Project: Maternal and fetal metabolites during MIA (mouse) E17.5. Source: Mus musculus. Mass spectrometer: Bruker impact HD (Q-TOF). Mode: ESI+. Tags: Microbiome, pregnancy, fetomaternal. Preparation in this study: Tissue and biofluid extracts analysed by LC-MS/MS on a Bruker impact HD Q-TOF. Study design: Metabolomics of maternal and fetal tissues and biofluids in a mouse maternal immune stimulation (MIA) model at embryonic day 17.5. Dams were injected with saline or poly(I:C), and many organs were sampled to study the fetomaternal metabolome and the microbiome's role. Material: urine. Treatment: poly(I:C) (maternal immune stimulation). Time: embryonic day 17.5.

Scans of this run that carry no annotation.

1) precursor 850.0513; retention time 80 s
850.052(29.2), 810.012(8.2), 809.919(4.6), 809.004(17.7), 808.002(100.0), 807.802(5.3), 806.669(5.3), 675.978(23.9), 655.980(5.5), 572.898(5.5), 564.001(4.6), 411.938(4.5), 389.975(4.6), 359.951(5.5), 249.916(4.6), 246.928(7.7), 227.925(4.8), 214.093(5.2)

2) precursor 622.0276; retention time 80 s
622.029(100.0), 619.049(5.4), 602.031(7.1), 588.206(7.7), 576.995(4.8), 539.998(11.6), 413.994(8.3), 341.053(4.8), 338.019(5.4), 329.955(4.8), 309.943(5.0), 292.947(4.8), 286.993(5.4), 280.033(6.6), 243.938(5.6), 204.965(6.4), 135.002(5.2), 83.022(5.8)

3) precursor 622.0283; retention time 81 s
622.027(100.0), 604.064(8.0), 579.609(8.6), 539.999(10.0), 539.911(8.0), 531.435(9.7), 424.963(8.3), 419.995(8.0), 400.936(9.7), 373.974(14.5), 368.856(10.4), 351.971(8.3), 290.928(8.0), 247.935(10.7), 246.914(9.0), 212.908(9.3), 191.959(11.4), 143.080(7.6)

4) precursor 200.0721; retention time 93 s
200.071(100.0), 183.108(8.4), 180.921(12.0), 176.977(8.8), 159.149(4.8), 154.079(4.4), 151.942(7.2), 146.833(10.0), 145.938(8.4), 141.054(11.6), 140.072(31.2), 124.999(8.4), 120.965(9.2), 116.977(12.4), 113.965(7.6)

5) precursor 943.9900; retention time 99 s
943.989(100.0), 856.292(6.4), 855.045(5.7), 850.974(6.4), 808.836(5.7), 799.404(7.1), 780.850(7.8), 740.563(7.4), 699.916(6.4), 654.722(14.9), 649.993(9.1), 631.081(7.4), 604.843(7.8), 560.969(6.4), 454.930(6.4), 414.897(7.1), 392.870(7.8), 305.092(5.7)

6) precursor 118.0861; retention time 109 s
118.086(100.0), 115.502(11.9)

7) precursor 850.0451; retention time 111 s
850.048(57.8), 808.998(18.2), 808.002(100.0), 807.911(10.8), 807.806(6.5), 787.047(6.5), 721.919(6.7), 675.981(11.9), 655.972(9.2), 543.961(13.9), 523.946(8.3), 486.037(6.5), 393.058(9.4), 371.964(6.3), 347.034(6.3), 276.976(7.2), 266.927(6.3), 245.940(7.0)

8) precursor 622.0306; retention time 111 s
622.030(100.0), 484.961(4.6), 474.024(5.2), 455.994(12.0), 437.837(5.6), 425.814(7.0), 416.970(6.6), 405.938(7.3), 388.042(4.4), 378.006(4.2), 349.975(4.4), 349.003(6.2), 312.920(7.3), 302.064(4.8), 279.133(4.2), 247.933(4.4), 218.974(5.2), 212.904(5.4)

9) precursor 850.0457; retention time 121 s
850.044(49.4), 810.008(5.7), 809.014(12.1), 807.999(100.0), 807.726(4.7), 675.965(6.9), 584.963(7.1), 584.718(4.7), 573.008(5.2), 564.994(4.6), 563.962(5.7), 437.976(4.6), 391.973(4.7), 319.929(6.8), 299.924(5.7), 257.989(10.6), 248.919(5.8), 236.939(5.0)

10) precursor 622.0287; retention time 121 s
622.030(100.0), 578.877(6.9), 540.003(15.2), 478.992(7.2), 477.988(12.6), 471.219(8.3), 455.961(10.3), 414.970(7.2), 393.964(8.6), 306.163(8.0), 302.035(8.3), 268.926(9.2), 266.911(8.3), 258.035(9.2), 249.108(8.9), 225.954(7.2), 148.969(7.5), 132.037(6.6)

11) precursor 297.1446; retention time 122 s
297.144(100.0), 273.050(6.1), 255.127(13.6), 253.180(11.6), 241.868(11.3), 239.020(8.2), 211.143(4.8), 210.115(11.3), 209.005(9.2), 192.923(7.2), 188.035(7.8), 183.064(10.9), 175.031(7.8), 133.052(8.5), 130.086(4.8), 126.054(16.4), 86.098(10.2)

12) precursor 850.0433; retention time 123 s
809.018(25.8), 808.278(7.8), 808.001(100.0), 807.870(7.3), 714.037(7.6), 675.984(13.2), 577.086(6.4), 563.958(5.9), 543.961(23.4), 507.924(6.4), 472.951(5.9), 467.952(6.9), 451.950(9.9), 442.998(7.1), 433.961(5.9), 432.943(8.3), 281.922(6.6), 245.937(7.1)

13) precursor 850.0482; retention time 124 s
850.051(20.4), 808.992(10.6), 808.005(100.0), 807.846(4.5), 563.947(5.3), 543.935(6.1), 355.105(5.2), 257.983(4.3)

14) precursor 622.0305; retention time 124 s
622.029(100.0), 540.953(6.0), 539.994(15.0), 531.887(7.4), 524.885(9.0), 495.159(9.0), 477.986(10.4), 475.992(6.0), 453.231(7.9), 434.960(7.1), 413.975(7.6), 393.966(9.0), 368.083(6.6), 309.952(7.6), 267.934(5.7), 246.010(6.3), 232.921(9.3), 210.919(6.0)

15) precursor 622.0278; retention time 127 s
622.028(100.0), 563.954(3.7), 540.003(10.9), 443.132(4.1), 437.076(3.7), 396.979(5.6), 393.963(5.8), 353.959(6.3), 309.949(4.2), 295.188(4.4), 288.938(4.2), 287.945(3.9), 274.751(3.9), 244.037(4.8), 243.938(4.2), 226.916(3.7), 195.023(3.6), 152.894(4.1)

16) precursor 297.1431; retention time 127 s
297.144(100.0), 295.186(6.6), 295.141(11.7), 258.989(8.6), 255.124(10.9), 255.004(6.6), 250.000(8.2), 239.134(7.4), 227.033(7.8), 225.276(9.3), 213.162(7.8), 211.038(12.5), 210.108(6.2), 196.987(8.9), 193.104(10.1), 192.100(17.9), 135.082(8.2), 119.085(6.6)

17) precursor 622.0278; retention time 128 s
622.026(100.0), 543.943(3.8), 535.415(4.2), 495.978(4.7), 476.003(4.0), 455.966(3.8), 393.975(12.1), 332.942(3.8), 331.972(5.8), 331.946(4.2), 321.040(3.8), 309.951(4.5), 296.907(4.5), 289.921(4.2), 271.080(4.3), 269.933(7.0), 204.974(5.1), 132.045(4.2)

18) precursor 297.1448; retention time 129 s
297.144(100.0), 273.969(13.0), 255.946(11.4), 255.130(13.0), 254.066(11.8), 238.039(9.4), 237.129(10.6), 233.039(9.8), 218.061(9.1), 200.947(9.8), 200.049(11.8), 194.893(8.7), 175.963(9.8), 172.012(10.2), 137.062(13.8), 133.063(11.4), 126.051(13.0), 102.092(14.2)

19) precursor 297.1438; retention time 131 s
297.141(100.0), 294.984(7.9), 285.894(7.1), 272.992(7.5), 233.051(14.6), 232.945(10.8), 211.052(9.6), 210.109(7.1), 208.027(8.3), 194.118(9.6), 193.978(12.1), 192.102(26.7), 192.017(14.6), 175.038(7.9), 133.045(9.6), 130.085(13.7), 126.060(19.6), 84.042(11.7)

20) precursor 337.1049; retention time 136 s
337.104(100.0), 319.286(10.3), 308.913(11.1), 302.925(7.7), 288.981(8.5), 282.940(9.0), 258.919(9.4), 254.041(14.1), 253.083(12.0), 244.721(15.0), 198.047(9.8), 197.018(9.8), 191.059(9.4), 180.035(9.4), 162.055(26.1), 160.040(12.8), 150.029(15.4), 133.048(7.7)

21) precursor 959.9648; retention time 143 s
959.967(100.0), 958.030(9.9), 891.531(9.9), 890.396(11.9), 832.736(10.9), 802.044(10.4), 767.646(16.8), 721.953(9.9), 631.686(9.4), 622.020(9.4), 470.851(12.9), 444.890(10.4), 376.028(10.4), 321.923(9.4), 293.088(17.8), 268.934(11.9), 194.016(13.4), 175.030(13.9)

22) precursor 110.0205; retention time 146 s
104.991(13.3), 99.015(100.0), 96.006(61.9), 87.003(41.9), 81.071(21.9)

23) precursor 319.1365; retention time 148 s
319.140(100.0), 288.929(8.8), 278.979(11.2), 269.097(8.4), 266.878(10.0), 231.084(10.0), 229.059(9.6), 227.091(8.4), 227.064(8.8), 213.849(11.2), 208.082(8.0), 207.126(8.0), 204.989(12.9), 202.982(10.0), 197.133(10.4), 159.034(12.9), 139.974(8.0), 114.984(8.4)

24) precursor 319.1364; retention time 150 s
319.135(100.0), 295.879(5.3), 293.920(5.8), 289.113(5.8), 258.082(5.7), 255.152(4.6), 227.087(18.2), 207.021(4.4), 191.039(6.0), 187.082(13.1), 185.013(4.6), 173.086(4.7), 160.095(5.7), 150.034(6.0), 145.997(4.7), 145.050(5.5), 127.072(6.0), 89.060(5.1)

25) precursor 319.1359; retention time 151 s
319.138(100.0), 317.201(14.9), 317.143(7.4), 306.996(7.4), 301.124(12.6), 295.051(8.7), 289.976(8.1), 276.094(18.8), 235.079(14.2), 227.089(25.6), 227.056(7.8), 219.016(13.3), 187.066(7.8), 173.032(9.1), 134.058(8.1), 126.055(7.8), 123.051(12.9), 98.098(11.3)

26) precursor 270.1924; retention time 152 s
270.193(100.0), 251.083(10.5), 247.033(7.7), 234.151(10.1), 226.957(5.6), 220.006(9.3), 210.972(4.8), 210.134(9.3), 185.128(9.7), 183.156(11.7), 182.904(6.5), 167.169(6.0), 167.006(6.5), 154.942(12.1), 138.127(8.5), 130.982(9.3), 83.019(16.1)

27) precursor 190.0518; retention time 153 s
190.051(100.0), 180.982(3.5), 171.063(7.8), 168.024(8.4), 162.970(4.1), 162.053(5.4), 146.017(7.8), 144.051(8.6), 137.058(5.9), 128.110(6.5), 128.053(6.8), 125.967(11.6)

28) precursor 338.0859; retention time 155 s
336.166(12.9), 321.183(8.5), 321.130(8.5), 309.780(8.1), 293.114(10.9), 292.822(13.7), 281.097(9.3), 269.016(8.5), 237.003(9.3), 231.038(11.7), 208.097(8.9), 203.145(9.7), 198.133(11.3), 189.085(19.4), 163.058(18.1), 162.054(100.0), 130.061(15.7), 116.036(10.5)

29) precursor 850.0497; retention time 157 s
850.051(54.1), 808.991(9.2), 808.927(11.8), 808.005(100.0), 693.994(10.2), 675.970(8.1), 675.917(10.0), 609.977(7.1), 543.944(7.6), 441.980(6.6), 357.995(7.3), 341.923(6.4), 329.928(7.8), 319.922(6.4), 317.071(6.6), 308.293(6.9), 282.048(6.4), 225.035(8.5)

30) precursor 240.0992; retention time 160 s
223.092(8.7), 218.049(5.5), 218.015(8.2), 210.048(4.8), 208.026(5.7), 198.052(9.1), 197.056(5.5), 192.032(5.2), 181.095(8.9), 181.075(11.4), 180.065(100.0), 136.901(6.8), 136.114(9.8), 136.045(5.2), 105.033(57.9), 104.852(6.4)

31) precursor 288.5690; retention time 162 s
272.040(29.2), 254.035(28.6), 246.059(11.2), 243.135(11.2), 243.096(15.6), 236.026(12.9), 228.056(38.1), 210.043(35.7), 192.030(23.8), 180.997(13.6), 180.066(78.9), 180.039(13.6), 169.107(10.2), 164.035(23.8), 146.027(12.9), 127.039(39.5), 106.038(16.0), 105.033(100.0)

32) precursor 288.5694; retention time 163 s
272.044(18.1), 268.032(7.6), 267.018(7.6), 266.054(9.8), 255.043(8.1), 254.035(37.0), 242.042(7.6), 236.017(13.2), 228.057(47.1), 210.045(38.2), 192.035(36.5), 180.068(60.8), 171.068(7.1), 164.036(7.1), 145.001(6.9), 127.041(14.7), 106.036(9.8), 105.035(100.0)

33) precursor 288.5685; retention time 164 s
272.047(19.2), 267.032(6.7), 254.031(44.7), 229.054(8.0), 228.056(46.3), 218.012(10.0), 210.042(63.5), 210.016(6.1), 202.054(7.3), 197.012(8.0), 192.033(27.8), 189.132(13.5), 181.070(11.8), 180.067(93.9), 174.026(12.9), 165.022(6.3), 106.034(13.3), 105.034(100.0)

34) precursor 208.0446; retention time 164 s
202.032(7.8), 197.072(14.6), 195.980(15.5), 193.051(11.4), 192.033(34.3), 191.099(11.9), 183.031(10.5), 179.051(32.0), 154.979(9.6), 154.054(13.2), 143.997(9.6), 134.064(11.0), 132.044(10.0), 106.036(14.2), 105.034(100.0)

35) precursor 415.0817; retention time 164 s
413.045(45.0), 357.056(8.0), 343.071(20.7), 329.052(7.8), 326.066(44.3), 325.064(100.0), 286.053(18.9), 254.036(20.0), 239.996(8.3), 237.072(14.1), 236.087(7.8), 228.055(16.8), 226.017(14.3), 210.044(15.2), 208.008(29.9), 180.061(11.7), 150.982(12.4), 118.065(18.6)

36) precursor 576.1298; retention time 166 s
416.082(18.5), 415.081(100.0), 397.070(28.3), 345.113(4.4), 327.102(6.9), 272.042(7.4), 254.033(32.2), 236.023(11.0), 228.052(18.7), 218.015(5.8), 210.044(23.5), 192.034(10.0), 180.064(6.6), 174.024(4.0)

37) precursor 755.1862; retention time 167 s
577.126(10.4), 576.129(28.4), 416.085(13.2), 415.081(100.0), 397.068(30.2), 345.109(6.6), 272.042(8.9), 255.036(4.1), 254.033(14.4), 236.023(7.6), 210.044(16.0), 202.048(4.4), 193.040(5.2), 192.035(12.5)

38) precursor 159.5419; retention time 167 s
157.041(9.9), 156.018(7.3), 155.012(8.3), 150.006(10.3), 148.054(12.6), 135.971(10.9), 134.061(7.9), 131.976(18.2), 130.992(8.3), 129.954(10.3), 118.948(8.6), 117.960(6.0), 113.963(14.9), 105.034(100.0), 97.967(20.5)

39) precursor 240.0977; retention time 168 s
236.020(6.0), 228.053(14.7), 210.034(7.7), 208.050(8.3), 202.045(8.3), 198.049(14.3), 197.935(12.3), 197.125(11.0), 194.060(9.7), 189.000(5.7), 181.066(5.7), 180.064(100.0), 172.009(6.7), 135.081(10.3), 134.099(16.7), 124.954(8.7), 106.033(7.0), 105.033(96.3)

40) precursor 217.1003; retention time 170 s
217.104(100.0), 207.052(5.9), 204.050(8.5), 189.038(17.4), 176.066(10.5), 171.091(10.5), 158.046(7.5), 147.022(3.6), 145.083(8.2), 144.079(74.1), 144.000(6.9), 138.046(11.8), 116.062(10.8)

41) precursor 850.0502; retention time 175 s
850.047(35.2), 809.010(19.6), 808.002(100.0), 746.872(6.2), 712.008(5.1), 675.981(6.6), 558.980(6.8), 448.983(7.7), 447.002(6.4), 320.073(4.9), 290.033(4.9), 259.943(5.3), 241.067(6.4), 235.053(4.9), 175.992(5.3), 174.995(5.8), 152.982(6.8), 83.022(5.8)

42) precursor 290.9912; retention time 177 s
290.989(100.0), 285.022(6.5), 271.178(6.9), 270.011(6.5), 265.026(7.3), 257.040(8.0), 251.932(10.9), 248.972(10.2), 239.024(9.8), 232.933(10.2), 229.004(6.9), 212.037(17.5), 211.035(30.5), 203.006(8.0), 167.000(8.7), 127.037(13.8), 122.028(7.3), 89.062(12.7)

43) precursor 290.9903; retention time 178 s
290.989(100.0), 289.106(11.4), 256.001(10.2), 251.081(10.2), 243.967(10.2), 231.019(11.0), 230.016(7.7), 227.116(7.7), 214.930(9.4), 212.031(12.2), 211.035(30.1), 208.057(7.3), 208.024(9.8), 198.985(12.2), 197.082(8.1), 193.940(7.3), 170.033(10.2), 128.065(8.5)

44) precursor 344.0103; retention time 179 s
342.191(10.7), 336.973(24.7), 336.382(11.9), 320.995(100.0), 318.965(23.5), 302.984(25.5), 276.025(11.1), 241.040(41.2), 241.006(14.4), 240.002(18.5), 239.002(56.4), 234.965(11.1), 223.027(46.9), 220.992(27.6), 209.992(10.3), 205.019(12.3), 187.006(11.5), 97.065(9.1)

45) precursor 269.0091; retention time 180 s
269.005(66.4), 250.116(4.3), 230.090(4.6), 208.065(6.6), 190.054(12.9), 189.052(100.0), 188.883(4.0), 172.039(4.3), 171.043(9.4), 110.874(4.8)

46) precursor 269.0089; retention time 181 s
269.006(75.5), 253.084(8.9), 237.069(5.6), 232.133(7.7), 222.060(5.2), 214.121(5.0), 208.038(4.8), 205.932(5.2), 194.016(6.2), 190.064(13.3), 190.054(11.4), 189.051(100.0), 171.038(12.3), 162.055(13.5), 155.116(5.6), 135.063(5.2), 133.070(8.9), 124.038(6.0)

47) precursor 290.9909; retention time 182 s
290.991(100.0), 280.077(6.1), 272.103(11.6), 231.091(7.2), 231.022(9.0), 230.023(13.7), 227.960(6.9), 214.928(6.5), 212.036(8.3), 211.987(5.8), 211.034(79.4), 211.003(8.7), 208.985(6.1), 195.163(7.2), 164.035(5.8), 150.066(6.1), 149.063(5.4), 85.103(11.2)

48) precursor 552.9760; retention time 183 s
552.981(100.0), 518.993(10.4), 475.012(11.4), 473.017(14.5), 453.029(13.2), 357.074(16.1), 342.980(46.4), 324.960(30.9), 320.993(16.7), 308.995(15.8), 306.965(22.7), 304.980(11.0), 291.992(12.0), 290.994(73.2), 269.011(11.4), 229.933(11.0), 205.017(16.4), 149.058(12.0)

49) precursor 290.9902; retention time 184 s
290.989(100.0), 269.020(7.1), 257.145(7.3), 252.976(4.3), 240.025(4.8), 239.888(5.0), 231.007(4.6), 230.047(8.7), 230.011(4.1), 212.035(5.2), 211.032(50.8), 200.043(8.7), 195.991(5.0), 156.108(6.6), 150.062(5.7), 149.063(5.9), 144.079(4.8), 119.085(6.4)

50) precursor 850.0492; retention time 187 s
850.045(47.2), 809.003(19.2), 808.001(100.0), 776.945(5.5), 696.982(6.1), 693.994(7.6), 676.071(6.1), 675.980(11.2), 655.975(7.4), 585.237(5.5), 574.967(7.0), 471.978(7.2), 458.180(6.1), 359.945(6.5), 327.143(5.5), 246.022(5.1), 245.944(5.1), 241.955(4.9)

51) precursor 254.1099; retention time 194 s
208.094(4.6), 195.083(6.3), 194.082(100.0), 179.069(12.7), 176.072(6.9), 137.059(13.7), 122.038(5.5), 92.059(5.0), 91.053(25.2), 76.040(21.0)

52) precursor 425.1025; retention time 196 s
425.102(100.0), 423.148(6.1), 397.009(6.3), 384.076(5.9), 381.103(6.5), 379.110(6.1), 370.993(6.8), 355.140(5.9), 286.054(11.0), 268.048(22.7), 250.037(24.7), 232.033(14.4), 224.054(8.1), 217.127(6.3), 208.920(7.9), 206.050(8.8), 199.036(7.9), 195.027(7.4)

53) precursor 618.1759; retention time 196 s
427.109(4.6), 426.102(22.0), 425.209(5.6), 425.098(100.0), 355.131(11.5), 307.065(4.7), 286.064(16.8), 268.050(29.2), 250.044(7.2), 224.055(9.1), 206.050(12.7)

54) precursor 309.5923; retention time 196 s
306.030(16.4), 286.060(30.6), 268.053(39.4), 264.077(20.2), 264.057(22.9), 258.251(14.8), 250.038(19.1), 249.004(14.2), 246.068(17.5), 224.064(16.9), 206.053(29.0), 197.086(14.8), 196.955(15.3), 194.081(100.0), 162.055(19.1), 148.044(15.8), 136.076(16.4), 76.041(62.8)

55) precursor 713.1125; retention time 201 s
713.116(100.0), 555.084(39.3), 537.082(32.3), 412.063(17.1), 397.072(25.1), 394.042(17.1), 379.060(48.1), 352.041(23.3), 338.091(23.5), 334.026(40.6), 332.053(18.1), 306.030(39.3), 288.019(18.1), 254.035(73.6), 236.020(30.7), 218.013(36.4), 200.001(22.7), 162.055(27.9)

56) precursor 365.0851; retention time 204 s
365.087(100.0), 363.199(19.1), 363.160(33.0), 345.211(15.8), 316.961(16.7), 264.008(12.4), 251.008(15.8), 220.986(15.8), 199.027(31.6), 190.059(19.1), 189.058(77.5), 189.015(12.9), 183.119(12.4), 163.091(16.7), 139.074(14.8), 133.033(12.9), 126.126(12.4), 126.065(12.4)

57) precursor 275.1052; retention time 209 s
275.107(14.3), 266.038(6.9), 264.038(4.3), 247.114(24.2), 230.087(4.4), 227.105(9.6), 214.049(16.4), 186.058(4.1), 167.970(5.9), 160.051(4.7), 149.058(4.5), 145.110(4.3), 145.049(4.4), 133.029(6.1), 116.071(100.0), 104.052(22.6), 82.072(4.1)

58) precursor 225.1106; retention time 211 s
225.112(100.0), 222.044(7.1), 210.114(8.6), 207.154(8.6), 194.049(9.5), 185.985(7.7), 185.057(10.1), 175.082(9.8), 174.995(7.1), 163.072(13.1), 152.888(10.1), 151.100(8.0), 149.099(11.9), 146.061(11.0), 131.073(8.3), 110.074(10.4), 109.064(8.9), 91.055(9.8)

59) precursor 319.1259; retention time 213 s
319.128(100.0), 312.143(5.3), 302.120(3.9), 301.116(6.6), 276.126(4.2), 273.031(5.1), 271.168(3.9), 271.069(4.6), 237.067(4.8), 232.065(3.9), 230.779(4.8), 228.013(3.9), 214.053(7.0), 171.052(5.3), 130.049(4.3), 122.036(5.3), 115.068(3.9), 79.053(3.7)

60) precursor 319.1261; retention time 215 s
319.125(100.0), 301.116(14.8), 295.072(14.1), 279.121(11.6), 267.177(11.3), 260.078(15.1), 232.141(12.7), 216.034(16.2), 214.119(14.8), 212.052(16.6), 199.116(11.3), 188.074(15.5), 186.107(10.9), 185.167(11.6), 183.142(10.2), 166.083(17.2), 134.106(10.9), 132.088(15.5)
